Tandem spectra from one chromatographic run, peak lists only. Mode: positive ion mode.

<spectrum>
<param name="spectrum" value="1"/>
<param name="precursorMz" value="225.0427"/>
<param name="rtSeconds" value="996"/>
<mz>96.889 105.033 109.102 151.932 162.181 166.957 182.140 182.150 184.889 184.981 207.081 207.178 209.029 219.903</mz>
<ab>10 39 13 10 9 68 11 10 24 10 32 19 100 12</ab>
</spectrum>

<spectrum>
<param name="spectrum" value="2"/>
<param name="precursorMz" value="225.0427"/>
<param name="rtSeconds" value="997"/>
<mz>82.968 105.045 109.070 123.084 125.163 137.029 147.104 151.110 153.020 158.874 165.090 167.163 168.115 169.024 179.111 182.236 183.174 189.183 191.187 207.098 208.137 209.068 211.083</mz>
<ab>8 9 10 16 4 4 7 7 5 4 7 7 4 4 8 8 11 11 10 100 26 56 8</ab>
</spectrum>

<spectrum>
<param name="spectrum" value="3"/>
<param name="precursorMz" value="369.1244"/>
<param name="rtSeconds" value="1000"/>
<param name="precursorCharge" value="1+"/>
<mz>149.115 235.189 247.220 251.181 279.207 291.141 292.154 297.324 307.981 309.260 311.259 313.215 315.342 323.236 325.378 327.243 328.171 333.352 351.324</mz>
<ab>7 7 5 5 33 27 5 34 5 15 7 17 5 9 5 23 7 6 100</ab>
</spectrum>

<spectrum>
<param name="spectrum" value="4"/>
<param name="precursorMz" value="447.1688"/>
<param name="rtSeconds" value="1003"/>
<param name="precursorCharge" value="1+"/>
<mz>85.096 141.063 159.040 177.065 215.153 223.030 241.164 258.993 271.187 279.048 289.166 307.285 335.141 391.119 392.170 429.433 431.078</mz>
<ab>4 6 5 3 8 7 5 18 16 21 12 3 83 100 6 8 19</ab>
</spectrum>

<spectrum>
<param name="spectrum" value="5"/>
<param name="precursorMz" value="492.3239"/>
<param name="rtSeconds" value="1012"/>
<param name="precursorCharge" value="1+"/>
<mz>194.958 380.361 419.161 447.261 474.449 475.298 476.040 483.891</mz>
<ab>16 7 3 36 14 100 5 7</ab>
</spectrum>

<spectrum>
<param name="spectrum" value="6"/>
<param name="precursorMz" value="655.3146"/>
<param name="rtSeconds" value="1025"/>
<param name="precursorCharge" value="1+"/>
<mz>181.026 283.109 313.120 369.182 487.128 543.190 599.253 655.315</mz>
<ab>7 8 23 39 11 98 100 34</ab>
</spectrum>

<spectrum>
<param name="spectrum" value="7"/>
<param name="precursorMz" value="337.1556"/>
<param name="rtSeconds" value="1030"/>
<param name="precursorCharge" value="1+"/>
<mz>109.101 123.117 137.132 139.893 167.174 178.953 179.054 195.043 279.094 319.262 328.333 337.156</mz>
<ab>5 10 5 5 4 4 6 5 9 11 4 100</ab>
</spectrum>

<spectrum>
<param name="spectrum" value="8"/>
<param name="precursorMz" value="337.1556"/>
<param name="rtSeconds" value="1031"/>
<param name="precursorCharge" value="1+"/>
<mz>123.042 215.111 255.284 263.252 275.263 277.145 278.234 279.270 281.152 292.176 295.253 296.131 305.235 309.326 319.245 320.280</mz>
<ab>9 6 6 3 4 7 9 16 9 3 17 4 5 7 100 10</ab>
</spectrum>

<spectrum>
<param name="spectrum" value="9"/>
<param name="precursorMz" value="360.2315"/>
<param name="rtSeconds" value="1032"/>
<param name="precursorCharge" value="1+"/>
<mz>122.149 123.030 137.099 191.061 192.104 199.026 207.028 208.141 209.102 213.203 236.093 257.067 263.118 268.113 275.175 277.119 283.047 288.105 297.147 300.313 300.971 302.088 303.158 304.193 305.321 314.013 315.287 317.033 318.357 319.343 324.280 325.166 333.279 342.231 343.286 344.067</mz>
<ab>5 20 15 11 8 7 4 10 5 7 9 7 5 13 37 11 9 5 7 38 17 14 50 6 24 12 41 10 15 5 13 19 6 100 57 35</ab>
</spectrum>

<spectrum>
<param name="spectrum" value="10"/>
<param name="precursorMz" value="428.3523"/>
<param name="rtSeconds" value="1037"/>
<mz>128.939 185.142 208.904 243.167 269.081 270.253 288.233 298.307 299.223 316.380 318.914 341.023 343.226 344.323 347.040 349.345 354.967 356.992 359.059 370.388 371.270 383.418 384.371 393.357 397.269 400.424 401.992 410.322 411.304</mz>
<ab>9 7 9 3 11 15 10 3 10 13 84 100 19 8 4 4 24 4 20 4 8 12 7 9 5 5 4 24 35</ab>
</spectrum>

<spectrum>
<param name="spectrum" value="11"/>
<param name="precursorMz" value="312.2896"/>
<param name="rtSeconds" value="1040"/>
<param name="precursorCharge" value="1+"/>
<mz>182.984 259.251 277.283 284.303 285.295 294.286 295.251</mz>
<ab>4 4 15 100 13 16 69</ab>
</spectrum>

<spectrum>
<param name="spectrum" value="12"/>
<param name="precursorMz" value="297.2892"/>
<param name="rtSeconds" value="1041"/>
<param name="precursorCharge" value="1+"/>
<mz>137.123 141.090 149.165 163.145 165.155 167.179 171.122 177.092 179.049 181.122 183.200 193.035 195.200 199.254 205.121 209.222 213.229 219.171 235.275 237.172 241.257 251.242 252.263 255.260 262.313 279.240 280.230 281.278 297.292</mz>
<ab>9 3 7 3 9 4 4 5 4 5 5 42 7 8 5 4 4 43 4 4 3 6 5 4 12 100 53 14 51</ab>
</spectrum>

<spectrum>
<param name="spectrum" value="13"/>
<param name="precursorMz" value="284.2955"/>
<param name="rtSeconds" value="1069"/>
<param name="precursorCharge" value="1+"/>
<mz>109.054 123.103 135.040 136.046 164.930 178.153 198.213 206.082 212.232 213.247 224.158 225.154 228.272 229.183 239.149 240.139 242.272 247.276 248.264 249.245 266.320 267.256 268.190 284.297</mz>
<ab>1 2 1 1 1 2 1 2 1 1 1 3 1 1 4 1 5 1 3 12 12 32 2 100</ab>
</spectrum>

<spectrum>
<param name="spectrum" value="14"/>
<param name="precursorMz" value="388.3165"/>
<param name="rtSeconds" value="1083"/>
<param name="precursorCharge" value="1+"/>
<mz>149.977 151.010 159.997 160.924 165.169 167.111 176.218 193.013 206.177 213.091 229.913 232.172 251.250 261.177 265.120 269.243 280.296 286.242 291.183 303.065 306.259 317.020 320.130 325.230 328.243 331.203 333.164 343.408 346.336 352.325 353.270 356.379 370.370 371.315 379.352</mz>
<ab>7 4 5 13 4 5 5 4 4 9 4 8 6 3 6 35 10 4 3 26 3 5 10 14 13 7 6 54 4 7 8 5 54 100 7</ab>
</spectrum>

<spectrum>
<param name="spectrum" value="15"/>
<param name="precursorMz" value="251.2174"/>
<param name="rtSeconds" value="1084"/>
<mz>123.079 128.021 136.971 175.036 191.170 193.191 217.148 233.197 234.140 235.143</mz>
<ab>5 3 3 4 3 6 38 23 5 100</ab>
</spectrum>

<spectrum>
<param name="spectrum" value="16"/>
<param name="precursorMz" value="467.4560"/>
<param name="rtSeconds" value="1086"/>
<mz>119.017 137.006 223.119 228.146 240.256 241.109 258.233 275.168 324.306 336.114 336.955 349.253 361.348 365.380 367.274 369.298 377.266 382.150 383.126 393.298 404.762 407.328 409.382 410.255 411.128 420.475 421.453 423.317 431.391 435.298 436.386 438.303 449.366 450.478 451.463 458.899</mz>
<ab>6 5 8 55 72 6 6 5 5 8 5 8 6 5 6 5 8 11 13 12 10 36 10 9 14 11 18 24 9 12 5 6 100 72 74 26</ab>
</spectrum>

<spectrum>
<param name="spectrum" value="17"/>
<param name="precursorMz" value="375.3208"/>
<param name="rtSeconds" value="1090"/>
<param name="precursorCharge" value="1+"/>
<mz>79.053 93.064 97.028 107.007 109.112 110.986 117.085 123.132 125.006 134.998 142.040 143.137 153.087 155.140 170.038 171.128 172.085 173.196 188.097 204.956 216.192 217.235 261.293 263.278 290.984 293.111 312.347 316.235 317.327 319.268 320.280 330.404 331.688 357.316 358.417 359.187</mz>
<ab>8 14 9 28 19 22 12 4 38 62 15 4 17 24 16 12 71 10 100 4 15 12 4 4 6 13 10 28 4 20 5 7 5 20 17 4</ab>
</spectrum>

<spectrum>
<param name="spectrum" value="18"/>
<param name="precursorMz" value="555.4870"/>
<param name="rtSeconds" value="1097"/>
<mz>177.165 243.177 261.188 278.214 415.301 537.407 538.594 546.965</mz>
<ab>3 10 25 100 17 8 5 5</ab>
</spectrum>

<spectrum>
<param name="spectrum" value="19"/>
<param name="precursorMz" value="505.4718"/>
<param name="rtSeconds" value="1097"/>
<mz>152.023 297.167 317.295 351.372 363.290 364.292 371.238 376.405 377.131 405.219 444.906 461.565</mz>
<ab>5 6 6 5 8 100 6 5 6 5 5 5</ab>
</spectrum>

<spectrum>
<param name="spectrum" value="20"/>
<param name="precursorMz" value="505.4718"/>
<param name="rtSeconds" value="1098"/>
<mz>219.227 222.202 243.281 261.258 278.228 364.374 373.226 418.403 420.268 469.684 487.389 488.545 496.097</mz>
<ab>3 3 12 21 82 100 5 3 4 3 35 22 4</ab>
</spectrum>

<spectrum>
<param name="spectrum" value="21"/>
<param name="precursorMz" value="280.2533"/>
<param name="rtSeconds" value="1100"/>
<mz>243.170 245.179 262.247 263.199</mz>
<ab>3 38 8 100</ab>
</spectrum>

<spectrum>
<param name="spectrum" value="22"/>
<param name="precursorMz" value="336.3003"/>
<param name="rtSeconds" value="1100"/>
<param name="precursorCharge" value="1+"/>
<mz>108.904 234.182 239.029 253.104 271.902 285.954</mz>
<ab>100 34 35 42 35 30</ab>
</spectrum>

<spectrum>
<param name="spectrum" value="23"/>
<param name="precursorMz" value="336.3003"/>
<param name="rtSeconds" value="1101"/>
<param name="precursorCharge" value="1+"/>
<mz>110.097 155.121 161.941 164.998 186.204 197.160 203.220 207.117 209.077 209.996 216.184 223.181 228.156 239.134 242.018 251.086 254.240 265.264 266.228 276.318 278.227 279.215 280.218 281.187 289.255 293.270 294.191 301.161 308.341 318.298 319.309 334.284</mz>
<ab>5 4 13 9 7 5 6 4 11 6 5 12 9 5 7 11 9 11 7 23 5 10 47 7 6 15 8 20 6 100 40 15</ab>
</spectrum>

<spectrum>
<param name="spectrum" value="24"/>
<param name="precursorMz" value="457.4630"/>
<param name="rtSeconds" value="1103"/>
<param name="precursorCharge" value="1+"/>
<mz>97.910 124.046 125.881 165.114 228.232 229.236 230.238</mz>
<ab>4 5 4 6 42 100 43</ab>
</spectrum>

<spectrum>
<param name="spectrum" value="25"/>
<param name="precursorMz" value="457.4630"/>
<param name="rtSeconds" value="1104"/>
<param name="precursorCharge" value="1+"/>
<mz>228.170 229.186 230.165</mz>
<ab>52 100 52</ab>
</spectrum>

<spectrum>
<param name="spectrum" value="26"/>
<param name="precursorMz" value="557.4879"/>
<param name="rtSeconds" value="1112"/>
<mz>118.937 180.189 198.974 210.976 234.031 262.924 286.874 307.322 314.882 329.175 330.117 331.120 416.279 417.232 418.367 432.297 450.907 465.226 469.082 508.052 514.071</mz>
<ab>22 25 33 26 27 22 22 24 27 41 100 24 38 24 43 26 23 25 24 23 26</ab>
</spectrum>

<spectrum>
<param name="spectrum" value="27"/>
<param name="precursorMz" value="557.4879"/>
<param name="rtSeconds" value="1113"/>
<mz>198.893 279.250 283.259 293.274 309.352 311.189 329.170 330.178 331.132 339.000 363.438 367.251 386.130 413.401 416.327 419.457 425.486 439.342 440.194 443.758 444.505 465.388 470.362 480.542 483.341 484.443 497.407 499.230 513.512 515.714 521.491 522.372 530.342 539.524 540.387 548.903</mz>
<ab>13 21 9 13 10 11 34 67 16 10 26 12 10 9 65 20 30 15 10 33 12 30 11 11 14 10 16 29 15 15 18 23 13 100 55 20</ab>
</spectrum>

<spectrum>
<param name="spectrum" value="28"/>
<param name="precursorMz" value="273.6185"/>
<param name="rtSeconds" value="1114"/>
<mz>96.932 119.047 127.009 131.031 133.021 134.969 148.975 151.974 159.200 161.024 169.173 175.178 177.205 189.109 196.235 198.953 201.054 203.165 204.147 211.149 213.051 214.000 215.245 216.078 217.144 218.205 226.178 227.188 231.165 233.051 239.015 246.130 253.184 255.185 256.209 257.193</mz>
<ab>6 6 5 8 8 9 28 8 18 6 15 15 6 31 4 8 5 37 4 13 15 10 19 8 32 4 4 10 3 4 7 4 4 51 35 100</ab>
</spectrum>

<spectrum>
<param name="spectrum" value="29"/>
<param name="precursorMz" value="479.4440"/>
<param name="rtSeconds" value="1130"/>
<mz>250.177 251.209 252.277 340.269 405.417 419.406 420.276 421.295 461.390 462.481</mz>
<ab>61 100 80 3 4 9 14 6 22 8</ab>
</spectrum>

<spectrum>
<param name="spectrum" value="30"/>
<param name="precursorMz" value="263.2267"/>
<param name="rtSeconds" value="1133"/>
<mz>97.116 109.085 123.122 134.965 137.123 149.026 149.994 151.077 161.125 163.161 165.139 175.038 176.049 177.167 179.066 189.047 203.186 205.173 207.177 243.260 245.158 246.169</mz>
<ab>5 3 13 18 4 20 3 13 4 6 13 42 4 7 15 11 4 5 4 5 100 7</ab>
</spectrum>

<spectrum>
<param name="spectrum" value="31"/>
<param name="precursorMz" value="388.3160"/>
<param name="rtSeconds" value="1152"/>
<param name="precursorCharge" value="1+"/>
<mz>122.950 151.081 163.139 169.061 193.131 220.100 232.079 237.170 239.243 242.152 247.086 250.196 254.197 265.045 265.735 269.224 273.270 303.333 304.194 307.243 325.281 328.141 342.229 343.328 352.295 370.289 371.333 372.267</mz>
<ab>4 3 7 7 4 3 3 9 4 4 3 4 6 10 4 7 4 3 5 3 17 13 6 16 3 39 100 3</ab>
</spectrum>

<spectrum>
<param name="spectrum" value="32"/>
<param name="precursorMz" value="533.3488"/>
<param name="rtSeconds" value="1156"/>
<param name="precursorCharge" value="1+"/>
<mz>136.924 193.087 195.056 197.244 215.254 221.213 284.822 293.339 313.267 338.082 365.319 392.375 393.470 399.200 403.268 413.289 414.241 443.513 445.665 447.488 448.437 459.180 473.295 475.278 476.410 477.422 487.471 488.424 489.266 491.228 496.474 497.514 515.389 516.546 524.967 526.516</mz>
<ab>8 34 8 7 10 17 9 10 48 7 7 78 10 14 22 10 8 9 17 7 10 11 31 19 14 13 52 77 24 12 10 23 100 53 26 10</ab>
</spectrum>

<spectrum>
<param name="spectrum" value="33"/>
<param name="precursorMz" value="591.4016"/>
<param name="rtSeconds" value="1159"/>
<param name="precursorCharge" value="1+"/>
<mz>363.184 367.327 471.318 473.414 505.177 531.346 533.329 570.293 573.511 574.500</mz>
<ab>3 3 4 4 13 4 100 5 19 10</ab>
</spectrum>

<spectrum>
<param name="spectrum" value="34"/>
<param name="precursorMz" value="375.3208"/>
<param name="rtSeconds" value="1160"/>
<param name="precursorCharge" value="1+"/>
<mz>107.047 109.058 111.055 123.079 125.053 135.034 142.157 151.137 153.133 155.028 163.125 170.114 171.080 172.155 173.120 188.106 207.134 216.132 217.208 261.210 277.239 290.139 293.155 302.157 315.386 316.202 317.207 319.081 331.298 332.304 334.251 339.259 347.350 357.315 358.257 359.170</mz>
<ab>11 10 6 10 18 17 39 6 6 38 8 6 16 100 5 95 8 22 34 11 7 9 17 6 7 38 7 25 5 7 10 7 9 43 26 11</ab>
</spectrum>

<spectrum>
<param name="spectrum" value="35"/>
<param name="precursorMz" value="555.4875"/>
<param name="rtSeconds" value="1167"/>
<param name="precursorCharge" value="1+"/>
<mz>128.103 195.102 199.112 243.290 261.209 278.302 305.115 309.276 327.258 352.410 415.371 450.302 481.450 495.247 497.405 498.273 510.472 512.487 519.532 520.487 524.677 537.450 538.495 539.573 546.754 547.548</mz>
<ab>5 4 4 8 16 100 6 3 30 4 20 4 3 4 20 19 5 10 7 7 3 29 15 7 9 5</ab>
</spectrum>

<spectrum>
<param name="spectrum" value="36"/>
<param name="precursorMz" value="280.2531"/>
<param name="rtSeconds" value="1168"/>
<mz>165.127 179.082 245.178 262.244 263.197</mz>
<ab>3 3 38 6 100</ab>
</spectrum>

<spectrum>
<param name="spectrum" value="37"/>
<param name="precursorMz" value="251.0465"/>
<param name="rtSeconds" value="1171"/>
<mz>59.077 97.035 121.152 123.079 125.040 139.177 149.186 151.188 163.129 167.156 169.116 175.052 177.161 179.229 181.128 193.131 195.228 205.224 209.212 215.128 215.823 233.217 234.178</mz>
<ab>4 5 5 29 8 5 14 8 8 11 4 12 8 3 5 17 7 15 9 18 4 100 10</ab>
</spectrum>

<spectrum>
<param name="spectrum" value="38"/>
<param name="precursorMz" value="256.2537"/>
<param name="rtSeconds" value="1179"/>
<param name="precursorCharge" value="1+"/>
<mz>219.199 220.233 221.196 238.262 239.195</mz>
<ab>7 6 50 13 100</ab>
</spectrum>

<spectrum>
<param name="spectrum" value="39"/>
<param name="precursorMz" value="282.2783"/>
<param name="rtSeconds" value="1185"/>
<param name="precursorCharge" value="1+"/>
<mz>135.035 142.150 149.129 163.144 184.153 198.221 211.189 212.189 247.234 252.292 264.285 265.253 282.281</mz>
<ab>2 2 3 2 2 2 1 1 25 8 9 47 100</ab>
</spectrum>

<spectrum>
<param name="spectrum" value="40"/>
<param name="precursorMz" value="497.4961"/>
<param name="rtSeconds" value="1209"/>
<mz>104.107 105.110 184.073 185.077 242.246 242.945 243.253 243.941 244.942 364.019 365.021 460.204 479.332</mz>
<ab>47 14 100 25 4 10 4 8 18 6 6 3 16</ab>
</spectrum>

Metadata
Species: Homo sapiens
MS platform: LTQ Orbitrap Velos
Preparation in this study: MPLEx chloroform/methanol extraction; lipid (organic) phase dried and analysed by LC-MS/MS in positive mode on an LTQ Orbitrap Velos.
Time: 7 hours
Material: Calu-3 2B4 cells
Treatment: MERS-CoV delta4b mutant infection
Method: lipidomics, positive mode
Title: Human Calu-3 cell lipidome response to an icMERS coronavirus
